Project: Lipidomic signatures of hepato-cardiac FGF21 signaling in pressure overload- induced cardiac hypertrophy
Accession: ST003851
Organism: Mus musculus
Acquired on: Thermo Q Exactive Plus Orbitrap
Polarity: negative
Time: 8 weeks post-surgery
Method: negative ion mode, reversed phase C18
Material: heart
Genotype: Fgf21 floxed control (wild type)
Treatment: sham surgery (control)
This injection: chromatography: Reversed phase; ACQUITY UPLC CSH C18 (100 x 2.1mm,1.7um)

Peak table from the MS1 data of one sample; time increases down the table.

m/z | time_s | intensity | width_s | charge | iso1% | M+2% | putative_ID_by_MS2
887.566 | 426 | 2.9e6 | 8 | 1 | 55 | 17 |
790.540 | 426 | 2.0e6 | 9 | 1 | 52 | 15 | PE 40:6, C45H78NO8P [M-H]-
714.509 | 427 | 7.7e6 | 8 | 1 | 40 | 10 |
810.566 | 428 | 3.4e6 | 9 | 1 | 49 | 16 |
200.858 | 428 | 5.1e5 | 13 | - | - | - |
814.434 | 428 | 5.0e5 | 7 | 1 | 47 | 28 |
924.395 | 430 | 2.7e6 | 9 | 1 | 47 | 42 |
921.395 | 430 | 2.0e6 | 9 | - | - | - |
895.443 | 430 | 5.3e5 | 14 | 1 | 60 | - |
746.514 | 431 | 2.0e8 | 8 | 1 | 48 | 12 |
846.439 | 431 | 1.4e7 | 8 | 1 | 57 | 17 |
1494.033 | 431 | 4.3e6 | 6 | 1 | 94 | 36 |
922.395 | 431 | 2.0e6 | 9 | 1 | 90 | - |
918.395 | 431 | 1.7e6 | 9 | 1 | 40 | 57 |
862.434 | 431 | 9.7e5 | 10 | 1 | 59 | 14 |
844.444 | 431 | 7.4e5 | 8 | 1 | 53 | - |
790.561 | 431 | 6.7e5 | 17 | 1 | 49 | - |
162.892 | 434 | 5.7e5 | 6 | - | - | - |
200.858 | 435 | 7.3e5 | 7 | - | - | - |
899.567 | 436 | 6.4e5 | 8 | 1 | 45 | 16 |
776.524 | 438 | 1.1e7 | 7 | 1 | 49 | 12 | PE 39:6, C44H76NO8P [M-H]-
824.546 | 438 | 1.2e6 | 12 | 1 | 50 | - |
876.450 | 438 | 5.0e5 | 8 | 1 | 74 | 24 |
840.577 | 440 | 1.6e6 | 10 | 1 | 49 | 17 |
740.525 | 441 | 6.6e6 | 8 | 1 | 45 | 10 |
772.530 | 442 | 7.8e7 | 10 | 1 | 50 | 14 | C45H76NO7P [M-H]-
872.455 | 442 | 5.5e6 | 9 | 1 | 58 | 17 |
950.410 | 442 | 1.3e6 | 9 | 1 | 45 | 47 |
948.410 | 442 | 1.0e6 | 9 | 1 | 88 | - |
944.411 | 442 | 6.6e5 | 9 | 1 | 50 | 69 |
947.410 | 443 | 8.5e5 | 9 | - | - | - |
745.611 | 444 | 7.1e5 | 28 | 1 | 49 | - |
180.858 | 445 | 6.7e5 | 16 | - | - | - |
921.459 | 446 | 5.9e5 | 12 | 1 | 61 | - |
325.185 | 447 | 1.1e6 | 62 | - | - | - |
859.588 | 447 | 5.6e5 | 28 | - | - | - |
339.200 | 447 | 5.6e5 | 66 | - | - | - |
812.546 | 447 | 5.5e5 | 12 | 1 | 52 | - |
802.540 | 447 | 5.4e5 | 12 | 1 | 59 | - | PE 41:7, C46H78NO8P [M-H]-
866.593 | 447 | 4.8e5 | 11 | 1 | 54 | - | PC 39:5, C47H84NO8P [M+HCOO]-
244.823 | 447 | 4.4e5 | 20 | - | - | - |
158.974 | 448 | 1.9e6 | 68 | 1 | 4 | 4 |
200.858 | 448 | 1.2e6 | 16 | - | - | - |
246.824 | 448 | 6.5e5 | 15 | - | - | - |
243.824 | 448 | 5.1e5 | 15 | - | - | - |
748.530 | 451 | 5.3e6 | 9 | 1 | 46 | 12 |
786.567 | 451 | 2.7e6 | 11 | 1 | 45 | 12 | C43H81NO9P-
812.583 | 451 | 1.2e6 | 14 | 1 | 48 | 13 | C44H82NO7P [M+HCOO]-
761.535 | 455 | 4.7e5 | 10 | 1 | 51 | 12 | PG 35:1, C41H79O10P [M-H]-
838.598 | 457 | 2.9e6 | 8 | 1 | 49 | 14 |
848.582 | 457 | 1.0e6 | 7 | 1 | 55 | 16 |
764.525 | 458 | 3.9e6 | 16 | 1 | 46 | 7 | PE 38:5, C43H76NO8P [M-H]-
816.578 | 458 | 2.6e6 | 8 | 1 | 47 | 13 | PC 35:2, C43H82NO8P [M+HCOO]-
156.894 | 459 | 5.2e5 | 28 | - | - | - |
832.551 | 463 | 2.1e6 | 12 | 1 | 51 | 16 |
854.593 | 463 | 1.2e6 | 8 | 1 | 54 | 20 |
774.546 | 463 | 1.2e6 | 11 | 1 | 52 | - |
798.545 | 463 | 4.6e5 | 10 | - | - | - | C47H78NO7P [M-H]-
156.894 | 464 | 9.0e5 | 19 | - | - | - |
161.884 | 464 | 5.9e5 | 29 | - | - | - |
158.892 | 464 | 5.6e5 | 50 | - | - | - |
202.939 | 464 | 5.3e5 | 52 | - | - | - |
162.892 | 465 | 1.1e6 | 26 | - | - | - |
190.887 | 465 | 7.7e5 | 51 | - | - | - |
188.887 | 465 | 6.1e5 | 51 | - | - | - |
161.893 | 465 | 4.8e5 | 56 | - | - | - |
878.593 | 466 | 1.7e8 | 9 | 1 | 54 | 16 |
818.572 | 466 | 1.5e6 | 9 | 1 | 63 | 16 |
160.891 | 466 | 8.4e5 | 58 | - | - | - |
187.888 | 466 | 6.3e5 | 38 | - | - | - |
184.889 | 467 | 5.1e5 | 32 | - | - | - |
895.583 | 467 | 4.6e5 | 13 | - | - | - |
722.514 | 468 | 2.6e7 | 8 | 1 | 45 | 10 |
159.893 | 468 | 8.1e5 | 30 | - | - | - |
775.598 | 469 | 5.4e6 | 10 | 1 | 48 | 13 |
204.940 | 469 | 7.8e5 | 20 | - | - | - |
222.878 | 469 | 4.4e5 | 26 | - | - | - |
162.892 | 470 | 9.8e5 | 3 | - | - | - |
788.582 | 470 | 8.5e5 | 11 | 1 | 53 | - |
822.439 | 470 | 4.6e5 | 8 | 1 | 52 | - |
790.540 | 471 | 3.3e6 | 9 | - | - | - |
904.608 | 471 | 1.2e6 | 11 | 1 | 61 | 19 |
752.524 | 472 | 1.6e6 | 7 | 1 | 45 | 13 | PE 37:4, C42H76NO8P [M-H]-
792.546 | 472 | 4.6e5 | 9 | - | - | - |
748.530 | 473 | 1.9e7 | 9 | 1 | 46 | 11 | C43H76NO7P [M-H]-
848.455 | 473 | 4.6e5 | 8 | 1 | 61 | 23 |
766.540 | 475 | 4.9e5 | 10 | - | - | - |
760.530 | 476 | 2.4e6 | 9 | 1 | 45 | 11 | C44H76NO7P [M-H]-
834.765 | 476 | 4.5e5 | 10 | 1 | 74 | 25 |
778.562 | 477 | 2.6e7 | 11 | 1 | 45 | 11 |
204.940 | 482 | 6.1e5 | 6 | - | - | - |
156.894 | 482 | 5.4e5 | 4 | - | - | - |
159.893 | 482 | 5.9e5 | 13 | - | - | - |
774.546 | 485 | 2.9e6 | 10 | 1 | 47 | 12 |
162.892 | 488 | 9.3e5 | 27 | - | - | - |
204.940 | 488 | 6.0e5 | 6 | - | - | - |
698.514 | 490 | 5.8e6 | 9 | 1 | 41 | 11 |
190.887 | 490 | 6.1e5 | 14 | - | - | - |
161.884 | 490 | 4.4e5 | 12 | - | - | - |
801.614 | 491 | 3.7e6 | 8 | 1 | 45 | 12 |
159.893 | 492 | 6.3e5 | 11 | - | - | - |
744.556 | 492 | 5.7e5 | 12 | 1 | 48 | 11 |
804.577 | 492 | 5.6e7 | 13 | 1 | 47 | 13 |
728.524 | 492 | 5.0e5 | 9 | 1 | 34 | 11 | C40H76NO8P [M-H]-
750.545 | 495 | 1.3e6 | 9 | 1 | 55 | 15 |
760.530 | 497 | 7.2e6 | 10 | 1 | 49 | 12 | C44H76NO7P [M-H]-
582.511 | 498 | 1.8e6 | 8 | 1 | 34 | 7 |
724.529 | 502 | 1.4e6 | 16 | - | - | - | C41H76NO7P [M-H]-
794.571 | 504 | 5.2e5 | 4 | 1 | 34 | - |
854.592 | 504 | 3.6e7 | 10 | 1 | 52 | 15 | PC 38:4, C46H84NO8P [M+HCOO]-
964.419 | 506 | 6.7e5 | 14 | - | - | - |
725.532 | 506 | 6.1e5 | 14 | - | - | - |
907.462 | 507 | 4.4e5 | 12 | 1 | 34 | - |
790.540 | 509 | 2.8e8 | 10 | 1 | 50 | 13 | PE 40:6, C45H78NO8P [M-H]-
890.465 | 509 | 9.4e6 | 12 | - | - | - |
968.420 | 509 | 2.2e6 | 14 | - | - | - |
966.421 | 509 | 1.6e6 | 14 | 1 | 85 | - |
962.421 | 509 | 1.1e6 | 14 | 1 | 72 | - |
906.461 | 509 | 6.8e5 | 13 | - | - | - |
888.471 | 509 | 4.7e5 | 12 | - | - | - |
891.468 | 511 | 5.1e6 | 12 | 1 | 29 | 8 |
965.421 | 511 | 1.3e6 | 14 | - | - | - |
969.423 | 511 | 9.4e5 | 14 | 1 | 90 | - |
880.608 | 513 | 8.1e6 | 12 | 1 | 56 | 16 |
788.546 | 513 | 5.6e5 | 11 | 1 | 46 | - |
816.556 | 513 | 5.0e6 | 6 | 1 | 47 | 12 |
162.892 | 513 | 4.6e5 | 14 | - | - | - |
748.530 | 519 | 2.0e6 | 12 | 1 | 50 | - |
775.550 | 520 | 1.2e6 | 14 | 1 | 43 | 13 |
892.609 | 520 | 8.3e5 | 10 | 1 | 48 | 16 | PC 41:6, C49H86NO8P [M+HCOO]-
608.527 | 522 | 5.9e5 | 8 | 1 | 41 | 14 |
204.940 | 522 | 4.8e5 | 8 | - | - | - |
766.540 | 523 | 5.5e5 | 9 | 1 | 48 | - |
862.598 | 526 | 3.2e6 | 10 | 1 | 53 | 16 |
190.887 | 526 | 6.3e5 | 14 | - | - | - |
156.894 | 526 | 4.9e5 | 15 | - | - | - |
159.893 | 527 | 5.7e5 | 13 | - | - | - |
724.530 | 527 | 4.8e5 | 11 | 1 | 44 | - |
830.593 | 529 | 3.6e7 | 12 | 1 | 50 | 14 | PC 36:2, C44H84NO8P [M+HCOO]-
190.887 | 529 | 6.2e5 | 3 | - | - | - |
204.940 | 529 | 5.6e5 | 7 | - | - | - |
159.893 | 530 | 5.8e5 | 4 | - | - | - |
717.528 | 531 | 8.5e5 | 13 | 1 | 25 | - |
160.891 | 531 | 6.6e5 | 30 | - | - | - |
190.887 | 532 | 5.9e5 | 8 | - | - | - |
159.893 | 532 | 5.2e5 | 13 | - | - | - |
716.525 | 533 | 2.1e6 | 13 | - | - | - | PE 34:1, C39H76NO8P [M-H]-
856.609 | 534 | 1.3e6 | 12 | 1 | 55 | 15 | PC 38:3, C46H86NO8P [M+HCOO]-
162.892 | 534 | 8.8e5 | 62 | - | - | - |
156.894 | 534 | 5.4e5 | 97 | - | - | - |
736.530 | 538 | 5.8e5 | 9 | 1 | 44 | 12 |
892.608 | 540 | 3.7e6 | 11 | 1 | 55 | 15 | PC 41:6, C49H86NO8P [M+HCOO]-
200.858 | 540 | 5.6e5 | 6 | - | - | - |
789.613 | 544 | 1.6e6 | 14 | - | - | - | SM 37:1;O2, C42H85N2O6P [M+HCOO]-
915.470 | 544 | 5.6e5 | 16 | - | - | - |
943.422 | 545 | 6.1e5 | 8 | - | - | - |
766.540 | 546 | 7.7e7 | 10 | 1 | 49 | 12 |
866.465 | 546 | 3.8e6 | 8 | 1 | 61 | 18 |
944.421 | 546 | 9.6e5 | 9 | 1 | 49 | - |
942.421 | 546 | 7.6e5 | 8 | - | - | - |
941.421 | 546 | 7.2e5 | 9 | - | - | - |
790.617 | 546 | 7.1e5 | 14 | - | - | - |
938.422 | 546 | 5.1e5 | 8 | 1 | 59 | 63 |
180.858 | 547 | 5.4e5 | 15 | - | - | - |
792.556 | 552 | 9.1e6 | 11 | 1 | 50 | 13 |
158.974 | 556 | 1.6e6 | 64 | - | - | - |
246.824 | 556 | 6.8e5 | 16 | - | - | - |
159.893 | 556 | 6.0e5 | 17 | - | - | - |
240.825 | 556 | 4.8e5 | 14 | - | - | - |
244.823 | 556 | 4.5e5 | 14 | - | - | - |
864.614 | 558 | 1.3e6 | 11 | 1 | 56 | 17 | C49H87NO9P-
242.906 | 558 | 5.6e5 | 12 | - | - | - |
804.556 | 559 | 1.5e6 | 10 | 1 | 54 | 13 | PE 41:6, C46H80NO8P [M-H]-
243.899 | 559 | 5.3e5 | 8 | - | - | - |
204.940 | 561 | 4.4e5 | 19 | - | - | - |
906.625 | 562 | 1.0e6 | 10 | 1 | 64 | 18 | PC 42:6, C50H88NO8P [M+HCOO]-
788.582 | 563 | 3.0e6 | 11 | 1 | 45 | 12 |
160.891 | 564 | 5.7e5 | 28 | - | - | - |
818.592 | 565 | 8.3e5 | 19 | 1 | 50 | 13 |
880.609 | 566 | 4.7e6 | 10 | 1 | 53 | 15 |
742.540 | 570 | 1.4e7 | 12 | 1 | 44 | 11 |
856.608 | 570 | 2.2e6 | 15 | 1 | 51 | 14 | PC 38:3, C46H86NO8P [M+HCOO]-
842.465 | 570 | 6.3e5 | 11 | 1 | 61 | - |
750.545 | 574 | 1.8e6 | 9 | 1 | 43 | 11 |
764.582 | 574 | 6.9e5 | 21 | - | - | - |
774.545 | 574 | 1.4e8 | 9 | 1 | 50 | 13 |
874.470 | 574 | 9.8e6 | 9 | 1 | 61 | 17 |
952.426 | 574 | 2.3e6 | 9 | 1 | 42 | 35 |
950.426 | 574 | 1.9e6 | 9 | 1 | 65 | - |
949.426 | 574 | 1.4e6 | 9 | - | - | - |
946.426 | 574 | 1.1e6 | 9 | 1 | 43 | 67 |
745.611 | 574 | 8.1e5 | 19 | - | - | - |
768.557 | 574 | 7.6e5 | 10 | 1 | 54 | 14 |
890.465 | 574 | 6.6e5 | 9 | 1 | 60 | 23 |
872.476 | 574 | 4.8e5 | 7 | 1 | 59 | - |
159.893 | 576 | 4.3e5 | 14 | - | - | - |
780.554 | 577 | 4.3e5 | 9 | 1 | 48 | - |
613.516 | 578 | 1.2e6 | 8 | 1 | 37 | 8 |
596.526 | 578 | 1.1e7 | 8 | 1 | 38 | 8 |
800.561 | 579 | 2.5e6 | 10 | 1 | 52 | 15 |
923.475 | 579 | 6.4e5 | 18 | 1 | 57 | - |
710.504 | 579 | 5.5e5 | 9 | 1 | 49 | 14 |
158.974 | 580 | 2.0e6 | 216 | 1 | 4 | - |
180.858 | 580 | 5.8e5 | 18 | - | - | - |
178.858 | 580 | 4.7e5 | 7 | - | - | - |
172.097 | 580 | 4.5e5 | 69 | - | - | - |
804.556 | 583 | 7.7e6 | 10 | 1 | 48 | 13 |
790.598 | 587 | 9.2e5 | 21 | - | - | - |
868.609 | 588 | 1.2e6 | 13 | 1 | 60 | 15 | PC 39:4, C47H86NO8P [M+HCOO]-
242.906 | 593 | 8.1e5 | 38 | - | - | - |
201.858 | 594 | 4.5e5 | 41 | - | - | - |
244.897 | 595 | 1.1e6 | 31 | - | - | - |
245.895 | 595 | 6.4e5 | 18 | - | - | - |
243.899 | 595 | 1.6e6 | 19 | - | - | - |
200.858 | 601 | 1.8e6 | 41 | - | - | - |
199.850 | 601 | 5.6e5 | 37 | - | - | - |
198.904 | 601 | 4.7e5 | 30 | - | - | - |
776.562 | 602 | 4.9e6 | 10 | 1 | 48 | 13 | C45H80NO7P [M-H]-
246.824 | 602 | 9.8e5 | 41 | - | - | - |
243.824 | 602 | 6.8e5 | 41 | - | - | - |
780.556 | 602 | 5.8e5 | 11 | 1 | 56 | 14 |
792.556 | 608 | 1.2e7 | 12 | 1 | 47 | - | PE 40:5, C45H80NO8P [M-H]-
700.530 | 613 | 2.5e6 | 12 | 1 | 41 | - | C39H76NO7P [M-H]-
244.823 | 613 | 7.0e5 | 41 | - | - | - |
768.556 | 613 | 2.2e6 | 11 | 1 | 46 | 11 | PE 38:3, C43H80NO8P [M-H]-
336.856 | 613 | 5.4e5 | 41 | 1 | 12 | - |
844.609 | 615 | 8.7e5 | 14 | 1 | 55 | 18 | PC 37:2, C45H86NO8P [M+HCOO]-
240.825 | 615 | 6.4e5 | 42 | - | - | - |
204.940 | 617 | 5.1e5 | 49 | - | - | - |
190.887 | 619 | 6.3e5 | 55 | - | - | - |
750.546 | 621 | 1.5e7 | 10 | 1 | 45 | 12 | C43H78NO7P [M-H]-
882.624 | 621 | 1.4e6 | 12 | 1 | 56 | 18 |
906.624 | 625 | 9.8e5 | 14 | 1 | 58 | 19 | PC 42:6, C50H88NO8P [M+HCOO]-
829.645 | 627 | 5.1e5 | 13 | 1 | 49 | 16 | SM 40:2;O2, C45H89N2O6P [M+HCOO]-
803.630 | 628 | 1.8e7 | 13 | 1 | 48 | 13 |
776.561 | 628 | 9.3e6 | 12 | 1 | 51 | 13 | C45H80NO7P [M-H]-
780.556 | 628 | 2.0e6 | 11 | 1 | 45 | 12 |
859.589 | 631 | 7.8e5 | 54 | 1 | 57 | - |
788.561 | 634 | 5.9e5 | 12 | 1 | 49 | 13 |
806.593 | 639 | 4.4e6 | 14 | 1 | 49 | 13 |
246.824 | 641 | 4.9e5 | 16 | - | - | - |
244.897 | 641 | 4.7e5 | 10 | - | - | - |
243.899 | 642 | 9.5e5 | 12 | - | - | - |
200.858 | 642 | 9.5e5 | 18 | - | - | - |
242.906 | 642 | 4.7e5 | 17 | - | - | - |
818.572 | 643 | 4.3e5 | 10 | 1 | 60 | 15 | C47H82NO8P [M-H]-
156.894 | 646 | 5.4e5 | 30 | - | - | - |
726.546 | 651 | 7.3e6 | 13 | 1 | 46 | 11 | C41H78NO7P [M-H]-
752.561 | 651 | 8.0e5 | 13 | 1 | 53 | - |
855.661 | 652 | 2.1e6 | 12 | 1 | 52 | 16 | SM 42:3;O2, C47H91N2O6P [M+HCOO]-
832.609 | 655 | 1.6e7 | 22 | 1 | 50 | 14 |
829.646 | 658 | 2.8e6 | 14 | 1 | 54 | 14 | SM 40:2;O2, C45H89N2O6P [M+HCOO]-
778.577 | 658 | 9.0e5 | 12 | 1 | 52 | 15 | C45H82NO7P [M-H]-
835.618 | 659 | 4.4e5 | 21 | - | - | - |
788.561 | 659 | 1.3e6 | 12 | 1 | 46 | 16 |
794.572 | 665 | 1.8e6 | 12 | 1 | 49 | 15 | PE 40:4, C45H82NO8P [M-H]-
610.542 | 668 | 1.6e6 | 9 | 1 | 39 | 9 |
818.572 | 672 | 1.4e6 | 11 | 1 | 48 | - | PE 42:6, C47H82NO8P [M-H]-
718.540 | 683 | 1.2e6 | 13 | 1 | 44 | 12 | PE 34:0, C39H78NO8P [M-H]-
728.561 | 683 | 7.9e5 | 12 | 1 | 46 | 11 |
858.624 | 686 | 1.4e6 | 20 | 1 | 50 | 17 | PC 38:2, C46H88NO8P [M+HCOO]-
776.561 | 690 | 1.1e6 | 13 | 1 | 48 | 12 |
817.645 | 695 | 9.3e5 | 15 | 1 | 50 | 14 | SM 39:1;O2, C44H89N2O6P [M+HCOO]-
636.558 | 699 | 1.5e6 | 10 | 1 | 44 | 9 |
744.556 | 705 | 4.3e6 | 13 | 1 | 44 | 11 |
199.850 | 709 | 6.8e5 | 45 | - | - | - |
770.572 | 710 | 4.8e5 | 14 | - | - | - | C43H82NO8P [M-H]-
190.887 | 711 | 6.8e5 | 160 | - | - | - |
187.888 | 713 | 4.5e5 | 139 | - | - | - |
199.850 | 715 | 6.3e5 | 16 | - | - | - |
159.893 | 719 | 6.1e5 | 210 | - | - | - |
156.894 | 719 | 5.8e5 | 136 | - | - | - |
843.661 | 720 | 5.6e5 | 15 | 1 | 50 | 14 | SM 41:2;O2, C46H91N2O6P [M+HCOO]-
794.572 | 721 | 5.9e5 | 12 | 1 | 48 | 17 |
817.646 | 726 | 4.0e6 | 16 | 1 | 49 | 13 | SM 39:1;O2, C44H89N2O6P [M+HCOO]-
199.850 | 737 | 6.5e5 | 15 | - | - | - |
161.884 | 739 | 4.5e5 | 204 | - | - | - |
162.892 | 744 | 9.3e5 | 215 | - | - | - |
242.906 | 745 | 9.6e5 | 117 | - | - | - |
243.824 | 745 | 7.6e5 | 119 | - | - | - |
188.887 | 746 | 4.6e5 | 214 | - | - | - |
200.858 | 747 | 2.1e6 | 120 | - | - | - |
199.850 | 748 | 6.8e5 | 4 | - | - | - |
184.889 | 749 | 4.3e5 | 213 | - | - | - |
336.856 | 750 | 5.7e5 | 117 | - | - | - |
240.825 | 751 | 7.5e5 | 118 | - | - | - |
199.850 | 751 | 6.5e5 | 17 | - | - | - |
204.940 | 754 | 5.4e5 | 24 | - | - | - |
160.892 | 754 | 6.3e5 | 212 | - | - | - |
778.577 | 755 | 1.2e6 | 13 | 1 | 50 | 13 |
828.593 | 756 | 6.9e5 | 13 | - | - | - |
803.580 | 756 | 5.2e6 | 14 | 1 | 28 | 5 |
802.577 | 759 | 1.0e7 | 14 | - | - | - | C47H82NO7P [M-H]-
843.661 | 760 | 7.6e5 | 18 | 1 | 56 | - | SM 41:2;O2, C46H91N2O6P [M+HCOO]-
244.823 | 760 | 7.6e5 | 117 | - | - | - |
246.824 | 763 | 1.1e6 | 118 | - | - | - |
242.823 | 763 | 4.3e5 | 118 | - | - | - |
201.858 | 768 | 4.7e5 | 117 | 1 | 6 | - |
199.850 | 773 | 7.2e5 | 9 | - | - | - |
199.850 | 777 | 6.5e5 | 11 | - | - | - |
198.903 | 779 | 1.7e6 | 14 | - | - | - |
244.897 | 780 | 4.6e6 | 17 | - | - | - |
217.878 | 780 | 5.8e5 | 26 | - | - | - |
245.895 | 782 | 3.4e6 | 13 | - | - | - |
325.185 | 782 | 2.3e6 | 89 | - | - | - |
702.545 | 782 | 1.2e6 | 6 | 1 | 43 | 10 | C39H77NO7P-
243.899 | 782 | 8.7e6 | 13 | - | - | - |
247.892 | 783 | 4.3e5 | 13 | - | - | - |
780.592 | 784 | 9.8e5 | 5 | 1 | 53 | 14 |
728.561 | 787 | 3.9e6 | 5 | 1 | 43 | 10 |
650.574 | 787 | 1.3e6 | 5 | 1 | 43 | 10 |
857.676 | 790 | 3.7e7 | 4 | 1 | 53 | 15 | SM 42:2;O2, C47H93N2O6P [M+HCOO]-
778.577 | 790 | 7.0e6 | 5 | 1 | 50 | 13 | C45H82NO7P [M-H]-
874.666 | 790 | 1.2e6 | 4 | 1 | 48 | 14 |
609.558 | 790 | 5.6e5 | 13 | 1 | 49 | - |
797.655 | 790 | 5.0e5 | 6 | 1 | 52 | - |
804.592 | 791 | 2.6e6 | 6 | 1 | 52 | - |
745.611 | 791 | 1.9e6 | 6 | 1 | 24 | 19 |
762.601 | 791 | 1.9e6 | 7 | 1 | 50 | 14 |
859.588 | 791 | 1.6e6 | 7 | 1 | 57 | 21 |
729.616 | 791 | 9.6e5 | 11 | 1 | 51 | 17 |
725.642 | 791 | 8.0e5 | 6 | 1 | 37 | - |
746.606 | 791 | 7.4e5 | 10 | 1 | 48 | 16 |
742.632 | 791 | 6.8e5 | 6 | 1 | 40 | - |
772.632 | 791 | 5.3e5 | 5 | - | - | - |
1027.867 | 791 | 4.7e5 | 9 | 1 | 79 | 25 |
581.527 | 791 | 4.4e5 | 13 | 1 | 43 | - |
831.661 | 793 | 6.6e7 | 5 | 1 | 51 | 14 |
848.650 | 793 | 1.8e6 | 6 | 1 | 53 | - |
771.641 | 793 | 9.3e5 | 5 | 1 | 42 | - |
843.593 | 793 | 8.9e5 | 12 | 1 | 49 | 18 |
821.632 | 793 | 7.2e5 | 6 | 1 | 42 | 38 |
945.638 | 793 | 6.1e5 | 6 | 1 | 71 | - |
980.589 | 793 | 4.5e5 | 6 | 1 | 54 | - |
834.624 | 795 | 1.2e6 | 7 | 1 | 52 | 14 |
730.577 | 795 | 8.1e5 | 6 | 1 | 43 | - |
158.081 | 795 | 6.5e5 | 20 | 1 | 10 | - |
158.974 | 796 | 1.7e6 | 10 | - | - | - |
860.640 | 796 | 4.6e6 | 7 | 1 | 45 | 13 |
754.577 | 797 | 5.2e6 | 4 | 1 | 46 | 11 |
780.592 | 797 | 2.2e6 | 4 | 1 | 55 | 13 |
200.858 | 797 | 7.2e5 | 7 | - | - | - |
806.609 | 798 | 5.7e5 | 4 | 1 | 47 | - |
638.574 | 802 | 1.8e7 | 5 | 1 | 44 | 9 |
655.564 | 802 | 4.3e6 | 5 | 1 | 40 | - |
756.592 | 804 | 9.8e5 | 5 | 1 | 50 | - |
746.572 | 804 | 8.5e5 | 6 | 1 | 43 | - |
772.587 | 805 | 4.0e6 | 5 | 1 | 45 | 11 | PE 38:1, C43H84NO8P [M-H]-
828.658 | 806 | 1.8e6 | 4 | 1 | 48 | - |
158.081 | 806 | 6.7e5 | 34 | - | - | - |
860.697 | 806 | 6.1e5 | 4 | 1 | 27 | - |
690.605 | 807 | 4.2e6 | 4 | 1 | 48 | 10 |
707.595 | 807 | 1.3e6 | 4 | 1 | 44 | - |
833.677 | 808 | 8.8e5 | 5 | 1 | 57 | 15 |
664.590 | 809 | 9.4e6 | 4 | 1 | 44 | 10 |
681.580 | 809 | 2.7e6 | 4 | 1 | 45 | 8 |
778.566 | 809 | 6.4e5 | 4 | 1 | 50 | - |
886.656 | 809 | 4.5e5 | 7 | 1 | 48 | 14 |
243.899 | 809 | 7.0e6 | 12 | - | - | - |
245.895 | 809 | 2.9e6 | 12 | - | - | - |
244.897 | 809 | 1.5e6 | 10 | - | - | - |
198.903 | 809 | 6.3e5 | 10 | - | - | - |
204.940 | 809 | 6.1e5 | 46 | - | - | - |
871.692 | 811 | 5.0e5 | 5 | 1 | 54 | 17 | SM 43:2;O2, C48H95N2O6P [M+HCOO]-
845.677 | 813 | 2.1e7 | 5 | 1 | 54 | 15 |
862.666 | 813 | 1.2e6 | 6 | 1 | 49 | 15 |
652.589 | 816 | 7.0e5 | 4 | 1 | 56 | 17 |
830.609 | 817 | 6.2e5 | 4 | 1 | 53 | - |
806.608 | 817 | 4.7e5 | 4 | 1 | 65 | - |
247.892 | 820 | 4.7e5 | 14 | - | - | - |
243.899 | 821 | 9.0e6 | 15 | - | - | - |
245.895 | 821 | 3.4e6 | 15 | - | - | - |
244.897 | 821 | 2.5e6 | 13 | 1 | 7 | 2 |
678.605 | 821 | 6.0e5 | 4 | - | - | - | C42H80NO5-
652.590 | 822 | 3.7e6 | 4 | 1 | 42 | 8 |
669.580 | 822 | 1.1e6 | 4 | 1 | 44 | - |
198.903 | 823 | 9.6e5 | 13 | - | - | - |
730.577 | 823 | 7.3e5 | 4 | 1 | 54 | 12 |
756.592 | 824 | 7.1e5 | 6 | 1 | 48 | 13 |
842.674 | 824 | 5.6e5 | 4 | 1 | 47 | 15 |
217.878 | 824 | 4.8e5 | 13 | - | - | - |
204.940 | 825 | 6.5e5 | 21 | - | - | - |
678.605 | 827 | 3.5e6 | 4 | 1 | 42 | 10 |
695.595 | 827 | 1.1e6 | 4 | 1 | 47 | - |
859.692 | 831 | 1.9e7 | 5 | 1 | 56 | 15 |
876.682 | 831 | 1.3e6 | 6 | 1 | 50 | 17 |
158.081 | 834 | 6.5e5 | 6 | - | - | - |
709.611 | 837 | 2.3e6 | 4 | 1 | 45 | 13 |
806.598 | 837 | 6.1e5 | 4 | 1 | 58 | - |
692.621 | 838 | 7.7e6 | 4 | 1 | 44 | 12 |
158.974 | 838 | 1.9e6 | 80 | - | - | - |
158.081 | 838 | 6.4e5 | 3 | - | - | - |
666.605 | 839 | 2.0e7 | 4 | 1 | 47 | 10 |
683.595 | 839 | 4.8e6 | 4 | 1 | 43 | 9 |
656.576 | 839 | 1.0e6 | 4 | 1 | 34 | 22 |
780.582 | 839 | 9.6e5 | 4 | 1 | 57 | 14 |
202.939 | 840 | 5.2e5 | 86 | - | - | - |
856.689 | 841 | 9.3e5 | 3 | 1 | 50 | 17 |
158.081 | 841 | 6.8e5 | 11 | - | - | - |
914.687 | 843 | 4.5e5 | 5 | 1 | 53 | 18 | PC 42:2, C50H96NO8P [M+HCOO]-
